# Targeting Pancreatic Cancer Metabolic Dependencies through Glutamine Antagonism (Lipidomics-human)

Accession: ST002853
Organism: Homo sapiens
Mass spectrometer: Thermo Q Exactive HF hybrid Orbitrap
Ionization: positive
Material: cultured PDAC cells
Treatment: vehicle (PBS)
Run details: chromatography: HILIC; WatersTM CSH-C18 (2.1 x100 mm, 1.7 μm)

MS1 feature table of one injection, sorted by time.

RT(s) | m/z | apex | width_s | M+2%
1275 | 121.507 | 1.9e4 | 17 | -
1277 | 138.988 | 2.0e4 | 58 | -
1278 | 199.076 | 2.9e4 | 113 | -
1278 | 77.753 | 2.1e4 | 12 | -
1282 | 99.092 | 7.1e4 | 290 | -
1282 | 121.529 | 2.6e4 | 10 | -
1284 | 171.149 | 1.5e5 | 308 | -
1284 | 130.159 | 1.1e5 | 593 | -
1284 | 265.145 | 6.8e4 | 51 | -
1284 | 110.061 | 4.3e4 | 481 | -
1284 | 121.485 | 2.6e4 | 14 | -
1285 | 77.754 | 2.1e4 | 26 | -
1286 | 121.530 | 2.5e4 | 21 | -
1288 | 337.878 | 2.9e4 | 248 | -
1288 | 77.777 | 2.0e4 | 10 | -
1288 | 156.077 | 2.0e4 | 72 | -
1296 | 121.486 | 2.5e4 | 11 | -
1296 | 245.927 | 2.3e4 | 288 | -
1297 | 77.754 | 2.1e4 | 22 | -
1299 | 165.983 | 2.0e4 | 211 | -
1302 | 224.915 | 2.9e4 | 90 | -
1302 | 121.532 | 2.6e4 | 6 | -
1302 | 121.486 | 2.5e4 | 20 | -
1302 | 77.777 | 2.0e4 | 8 | -
1314 | 121.529 | 2.6e4 | 14 | -
1316 | 77.775 | 2.2e4 | 17 | -
1325 | 85.077 | 7.9e4 | 447 | -
1325 | 98.010 | 2.1e4 | 93 | -
1325 | 139.048 | 2.0e4 | 62 | -
1327 | 189.179 | 6.4e4 | 223 | -
1327 | 179.036 | 3.9e4 | 92 | -
1327 | 226.913 | 2.9e4 | 89 | -
1327 | 77.776 | 1.9e4 | 18 | -
1330 | 121.527 | 2.6e4 | 7 | -
1330 | 77.752 | 2.0e4 | 19 | -
1332 | 212.041 | 3.0e4 | 10 | -
1332 | 203.172 | 2.3e4 | 10 | -
1332 | 144.951 | 2.2e4 | 7 | -
1332 | 97.975 | 1.9e4 | 7 | -
1332 | 126.067 | 1.9e4 | 61 | -
1332 | 121.506 | 1.9e4 | 25 | -
1334 | 162.009 | 5.3e4 | 92 | -
1334 | 121.528 | 2.3e4 | 6 | -
1334 | 164.007 | 2.2e4 | 96 | -
1335 | 121.484 | 2.5e4 | 10 | -
1339 | 121.529 | 2.6e4 | 15 | -
1339 | 168.069 | 2.2e4 | 82 | -
1348 | 77.753 | 2.2e4 | 25 | -
1349 | 138.989 | 1.9e4 | 44 | -
1349 | 158.174 | 1.9e4 | 108 | -
1350 | 121.485 | 1.9e4 | 6 | -
1353 | 121.483 | 2.4e4 | 44 | -
1354 | 74.072 | 3.3e4 | 65 | -
1354 | 77.774 | 2.0e4 | 11 | -
1356 | 121.526 | 2.1e4 | 12 | -
1359 | 121.506 | 1.9e4 | 32 | -
1361 | 235.913 | 5.8e4 | 326 | -
1361 | 125.108 | 4.2e4 | 93 | -
1361 | 145.014 | 2.5e4 | 107 | -
1363 | 211.952 | 6.1e4 | 495 | -
1363 | 77.751 | 2.0e4 | 29 | -
1367 | 121.484 | 1.9e4 | 14 | -
1372 | 170.926 | 1.2e5 | 258 | -
1372 | 121.526 | 2.5e4 | 24 | -
1374 | 296.852 | 2.1e4 | 182 | -
1375 | 198.001 | 3.8e4 | 114 | -
1377 | 123.955 | 1.1e5 | 785 | -
1377 | 212.150 | 2.7e4 | 15 | -
1377 | 121.480 | 2.3e4 | 10 | -
1382 | 212.039 | 3.1e4 | 43 | -
1384 | 77.773 | 2.0e4 | 7 | -
1385 | 212.152 | 3.1e4 | 19 | -
1388 | 116.002 | 1.2e5 | 582 | -
1388 | 382.316 | 4.6e4 | 580 | -
1389 | 197.017 | 2.8e4 | 187 | -
1392 | 121.483 | 2.4e4 | 11 | -
1392 | 281.921 | 1.9e4 | 76 | -
1393 | 212.041 | 2.6e4 | 14 | -
1393 | 203.172 | 1.9e4 | 12 | -
1396 | 77.774 | 1.9e4 | 14 | -
1399 | 77.751 | 2.1e4 | 11 | -
1399 | 244.191 | 1.9e4 | 589 | -
1400 | 77.773 | 2.2e4 | 18 | -
1401 | 121.525 | 2.6e4 | 8 | -
1403 | 121.505 | 1.8e4 | 17 | -
1410 | 77.751 | 2.1e4 | 40 | -
1411 | 121.503 | 1.9e4 | 14 | -
1413 | 77.773 | 1.8e4 | 15 | -
1414 | 121.481 | 2.4e4 | 27 | -
1417 | 121.524 | 2.5e4 | 39 | -
1417 | 145.014 | 2.2e4 | 49 | -
1417 | 98.009 | 2.1e4 | 89 | -
1421 | 198.124 | 2.1e4 | 117 | -
1421 | 144.952 | 2.0e4 | 43 | -
1424 | 77.773 | 2.0e4 | 40 | -
1427 | 77.751 | 2.0e4 | 27 | -
1429 | 121.479 | 2.5e4 | 17 | -
1429 | 77.749 | 2.0e4 | 21 | -
1431 | 77.772 | 2.1e4 | 12 | -
1432 | 121.521 | 2.6e4 | 14 | -
1432 | 121.478 | 2.2e4 | 12 | -
1432 | 343.895 | 2.1e4 | 111 | -
1432 | 77.749 | 1.9e4 | 8 | -
1436 | 302.869 | 7.8e4 | 100 | -
1436 | 181.939 | 3.2e4 | 30 | -
1439 | 77.750 | 2.1e4 | 15 | -
1440 | 296.926 | 1.9e4 | 86 | -
1443 | 120.024 | 7.6e4 | 103 | -
1445 | 368.840 | 3.7e4 | 65 | -
1445 | 121.480 | 2.4e4 | 12 | -
1449 | 121.526 | 2.6e4 | 17 | -
1451 | 342.861 | 3.1e4 | 67 | -
1451 | 77.750 | 2.1e4 | 12 | -
1451 | 145.014 | 2.1e4 | 35 | -
1451 | 121.502 | 1.9e4 | 21 | -
1456 | 119.040 | 7.3e4 | 160 | -
1457 | 434.812 | 3.9e4 | 57 | -
1457 | 218.896 | 2.6e4 | 104 | -
1458 | 121.481 | 2.6e4 | 15 | -
1458 | 203.172 | 2.5e4 | 67 | -
1458 | 77.773 | 2.0e4 | 14 | -
1458 | 474.804 | 2.0e4 | 53 | -
1463 | 212.041 | 2.8e4 | 86 | -
1463 | 121.502 | 1.8e4 | 8 | -
1464 | 121.524 | 2.4e4 | 12 | -
1464 | 218.949 | 2.2e4 | 71 | -
1467 | 128.980 | 4.0e4 | 8 | -
1467 | 203.274 | 2.4e4 | 33 | -
1472 | 267.143 | 2.9e4 | 202 | -
1475 | 390.855 | 2.5e4 | 17 | -
1477 | 128.928 | 1.3e5 | 9 | -
1477 | 228.007 | 2.3e4 | 16 | -
1478 | 128.980 | 1.7e5 | 11 | -
1480 | 359.240 | 8.0e4 | 62 | -
1480 | 77.750 | 3.1e4 | 13 | -
1480 | 203.170 | 2.9e4 | 47 | -
1480 | 410.851 | 2.3e4 | 28 | -
1480 | 121.500 | 2.1e4 | 27 | -
1480 | 144.951 | 2.0e4 | 40 | -
1482 | 121.523 | 5.1e4 | 7 | -
1482 | 77.772 | 4.5e4 | 20 | -
1482 | 77.738 | 2.7e4 | 24 | -
1482 | 485.828 | 2.1e4 | 19 | -
1483 | 121.479 | 5.6e4 | 7 | -
1483 | 121.502 | 3.8e4 | 5 | -
1483 | 77.784 | 3.3e4 | 8 | -
1483 | 121.457 | 2.6e4 | 23 | -
1483 | 74.109 | 2.6e4 | 39 | -
1483 | 74.086 | 2.3e4 | 21 | -
1484 | 77.783 | 3.9e4 | 7 | -
1484 | 199.181 | 1.9e4 | 15 | -
1485 | 121.523 | 8.0e4 | 7 | -
1485 | 121.480 | 3.6e4 | 10 | -
1485 | 623.828 | 3.0e4 | 26 | -
1485 | 569.797 | 2.5e4 | 15 | -
1485 | 622.780 | 1.8e4 | 15 | -
1487 | 77.750 | 6.0e4 | 5 | -
1487 | 77.773 | 5.9e4 | 14 | -
1487 | 121.502 | 5.8e4 | 8 | -
1487 | 572.806 | 3.6e4 | 26 | -
1487 | 77.738 | 3.5e4 | 10 | -
1487 | 77.772 | 3.0e4 | 16 | -
1487 | 362.023 | 2.7e4 | 31 | -
1487 | 135.102 | 2.1e4 | 102 | -
1487 | 826.738 | 2.1e4 | 30 | -
1487 | 156.138 | 2.0e4 | 23 | -
1488 | 234.854 | 9.5e4 | 18 | -
1488 | 625.787 | 6.6e4 | 19 | -
1488 | 499.827 | 6.4e4 | 24 | -
1488 | 678.769 | 5.7e4 | 20 | -
1488 | 170.950 | 4.4e4 | 19 | -
1488 | 707.810 | 4.2e4 | 17 | -
1488 | 413.872 | 3.8e4 | 24 | -
1488 | 696.818 | 3.3e4 | 23 | -
1488 | 784.734 | 2.9e4 | 23 | -
1488 | 875.774 | 2.4e4 | 11 | -
1488 | 317.997 | 2.2e4 | 22 | -
1488 | 848.718 | 2.1e4 | 9 | -
1488 | 837.717 | 2.0e4 | 20 | -
1488 | 121.517 | 2.0e4 | 23 | -
1488 | 352.899 | 1.9e4 | 15 | -
1488 | 121.512 | 1.8e4 | 19 | -
1490 | 121.525 | 1.2e5 | 8 | -
1490 | 121.480 | 1.0e5 | 8 | -
1490 | 77.773 | 9.8e4 | 7 | -
1490 | 77.751 | 8.5e4 | 7 | -
1490 | 605.791 | 6.9e4 | 19 | -
1490 | 614.810 | 6.8e4 | 24 | -
1490 | 168.906 | 6.1e4 | 22 | -
1490 | 77.740 | 5.9e4 | 9 | -
1490 | 486.013 | 5.6e4 | 21 | -
1490 | 121.459 | 5.2e4 | 13 | -
1490 | 870.702 | 3.8e4 | 11 | -
1490 | 594.801 | 3.5e4 | 14 | -
1490 | 162.953 | 2.7e4 | 26 | -
1490 | 526.830 | 2.5e4 | 24 | -
1490 | 121.514 | 2.4e4 | 14 | -
1490 | 485.839 | 2.2e4 | 8 | -
1490 | 553.813 | 2.2e4 | 9 | -
1490 | 193.095 | 2.2e4 | 26 | -
